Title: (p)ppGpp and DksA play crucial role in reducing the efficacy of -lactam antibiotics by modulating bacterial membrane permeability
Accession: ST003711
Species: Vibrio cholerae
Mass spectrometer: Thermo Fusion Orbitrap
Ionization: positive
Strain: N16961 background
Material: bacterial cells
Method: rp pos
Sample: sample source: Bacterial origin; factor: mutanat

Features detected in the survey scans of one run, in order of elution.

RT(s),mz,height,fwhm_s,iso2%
302,385.7423,1.0e4,12,-
302,161.0961,5.6e3,32,-
302,252.1887,4.3e3,20,-
302,431.0860,3.9e3,18,-
304,749.8120,2.4e4,5,-
304,333.1853,2.0e4,133,-
304,332.1817,1.7e4,11,-
304,304.1868,1.7e4,9,-
304,664.1717,1.5e4,5,-
304,173.0288,6.7e3,177,-
304,185.0421,5.9e3,28,-
304,165.1387,5.6e3,57,-
304,211.2057,5.5e3,44,-
304,139.1393,4.5e3,12,-
306,136.0758,3.7e3,14,-
307,255.1956,6.4e3,21,-
307,113.0190,5.8e3,21,-
307,195.0995,4.1e3,21,-
307,164.9793,4.0e3,37,-
309,137.0594,6.2e3,20,-
309,168.0080,4.5e3,48,-
309,143.9969,4.2e3,23,-
311,534.2771,2.5e4,5,-
311,285.2173,1.1e4,14,-
311,171.1016,8.8e3,69,-
311,228.6628,7.2e3,7,-
311,594.1584,5.0e3,23,-
311,173.1537,4.8e3,16,-
311,229.2163,4.7e3,82,-
311,167.0682,3.6e3,14,-
313,315.1553,8.5e3,9,-
313,517.2619,6.2e3,9,-
313,104.0707,5.0e3,12,-
313,237.1853,4.4e3,16,-
313,128.1071,4.2e3,7,-
313,197.1173,4.0e3,16,-
313,100.0839,4.0e3,18,-
313,203.1431,3.4e3,21,-
314,258.1700,3.3e4,7,-
314,173.1173,1.2e4,286,-
314,280.9937,9.8e3,165,-
314,115.0389,5.3e3,23,-
314,243.2320,4.4e3,11,-
314,270.2510,4.1e3,21,-
316,376.6161,3.8e4,7,-
316,752.2252,3.5e4,5,-
316,247.6398,2.6e4,7,-
316,163.1482,5.5e3,18,-
316,224.0670,5.3e3,41,-
316,128.1152,3.5e3,20,-
318,221.1698,3.6e4,5,-
318,377.2075,2.9e4,9,-
318,361.2067,6.9e3,11,-
318,241.9541,5.3e3,16,-
318,284.9286,4.4e3,32,-
320,922.3891,2.4e4,5,-
320,505.9182,1.7e4,7,-
320,169.0472,9.3e3,16,-
320,265.1960,8.5e3,9,-
320,77.0599,7.4e3,177,-
320,359.2290,5.7e3,9,-
320,165.1638,5.2e3,55,-
320,292.2201,3.4e3,20,-
322,457.6786,1.9e4,7,-
322,370.1359,1.3e4,7,-
322,153.0524,7.2e3,76,-
322,156.1465,7.1e3,378,-
322,139.1393,5.4e3,12,-
322,166.0863,4.5e3,16,-
322,239.0762,4.4e3,20,-
322,279.2724,4.0e3,25,-
323,162.9914,3.8e4,94,-
323,332.2181,2.0e4,16,-
323,300.1919,1.8e4,11,-
323,146.0812,6.6e3,197,-
323,281.2476,6.5e3,149,-
323,187.0965,6.0e3,14,-
323,95.0605,5.8e3,39,-
323,129.0660,4.2e3,35,-
323,81.0530,3.9e3,11,-
323,197.1149,3.9e3,19,-
325,404.1268,1.3e4,135,-
325,181.0838,8.9e3,18,-
325,340.0876,4.7e3,16,-
327,345.0430,1.0e4,25,-
327,348.1595,8.0e3,87,-
327,137.0595,6.6e3,62,-
327,160.0969,5.5e3,34,-
329,585.3748,2.0e4,5,-
329,217.1071,7.7e3,85,-
329,356.0696,6.3e3,55,-
329,306.2429,5.3e3,34,-
329,391.1088,5.1e3,11,-
329,104.0707,4.3e3,14,-
329,223.1330,4.1e3,11,-
329,203.1067,3.6e3,23,-
330,227.0791,3.0e4,5,-
330,478.1461,1.0e4,163,-
330,350.5297,9.9e3,7,-
332,364.6173,3.8e4,7,-
332,239.1489,3.4e4,7,-
332,261.1309,3.0e4,9,-
332,750.2096,1.3e4,7,-
332,517.2619,8.5e3,9,-
332,195.1226,6.5e3,9,-
332,520.1392,5.5e3,20,-
332,255.1956,4.4e3,14,-
332,118.0945,4.3e3,16,-
334,167.0131,3.2e4,277,-
334,318.1660,9.3e3,14,-
334,389.2034,6.5e3,7,-
334,137.0296,6.2e3,25,-
334,332.2797,4.6e3,13,-
334,211.1329,4.4e3,13,-
334,252.1887,4.3e3,36,-
336,330.2024,2.2e4,13,-
336,540.7334,1.9e4,5,-
336,185.0807,6.9e3,28,-
336,392.2879,4.4e3,32,-
336,267.2321,3.8e3,9,-
336,142.1672,3.5e3,16,-
338,820.8491,3.5e4,11,-
338,251.0163,2.2e4,7,-
338,206.0668,5.0e3,12,-
339,231.0434,3.8e4,9,-
339,253.0254,1.1e4,9,-
339,300.1919,1.1e4,16,-
339,241.9540,4.9e3,28,-
339,112.0758,4.8e3,27,-
341,196.0039,2.3e4,14,-
341,171.0628,1.7e4,25,-
341,362.1923,1.6e4,9,-
341,529.2658,1.1e4,7,-
341,195.1227,7.3e3,32,-
341,126.0551,5.8e3,190,-
341,285.2789,5.4e3,37,-
341,81.0530,4.2e3,9,-
341,250.1035,4.0e3,20,-
341,305.2518,3.6e3,37,-
343,121.0077,2.9e4,399,-
343,792.0809,2.1e4,9,-
343,256.0929,1.2e4,11,-
343,135.0233,1.0e4,140,-
343,394.3470,8.0e3,133,-
345,113.0598,1.8e4,298,-
345,82.0734,1.3e4,397,-
345,356.0695,6.0e3,41,-
345,129.0545,5.7e3,21,-
345,161.0961,5.5e3,32,-
345,293.2880,3.8e3,12,-
347,469.0991,7.5e3,96,-
347,173.0808,5.2e3,11,-
347,178.9638,4.5e3,37,-
347,251.2370,4.1e3,9,-
348,203.1642,7.1e3,440,-
348,176.9845,4.3e3,27,-
348,167.0679,4.3e3,14,-
348,225.1486,4.1e3,11,-
348,313.1986,3.9e3,28,-
348,239.0950,3.7e3,21,-
350,556.3218,3.8e4,7,-
350,483.7318,3.0e4,7,-
350,253.2527,6.2e3,154,-
350,229.0683,6.2e3,9,-
350,111.0554,3.8e3,12,-
350,104.0708,3.6e3,16,-
352,359.2654,2.6e4,5,-
352,314.2075,2.6e4,7,-
352,514.2930,2.5e4,7,-
352,326.0377,1.6e4,5,-
352,143.0816,7.7e3,11,-
352,79.0544,6.9e3,119,-
352,141.0659,5.8e3,48,-
352,434.7802,5.6e3,7,-
352,255.2683,4.3e3,20,-
352,250.2013,4.1e3,23,-
352,255.1955,3.4e3,14,-
354,91.0391,1.0e4,206,-
354,171.1744,6.2e3,50,-
354,357.0670,5.7e3,23,-
354,128.1071,5.5e3,41,-
354,224.0671,5.1e3,18,-
354,286.1762,4.8e3,7,-
354,179.1059,4.7e3,7,-
354,391.1089,4.2e3,20,-
355,467.1021,2.4e4,355,-
355,130.1591,1.5e4,12,-
355,161.0122,1.1e4,222,-
355,236.2090,5.3e3,20,-
355,253.1801,4.4e3,9,-
355,159.1128,3.9e3,25,-
355,235.1904,3.7e3,27,-
357,187.0714,6.5e3,46,-
357,165.1387,5.8e3,103,-
357,145.0860,5.3e3,18,-
359,165.0910,1.8e4,23,-
359,241.2049,7.8e3,48,-
359,76.0395,5.8e3,66,-
359,280.0968,4.7e3,83,-
361,421.3223,8.4e3,303,-
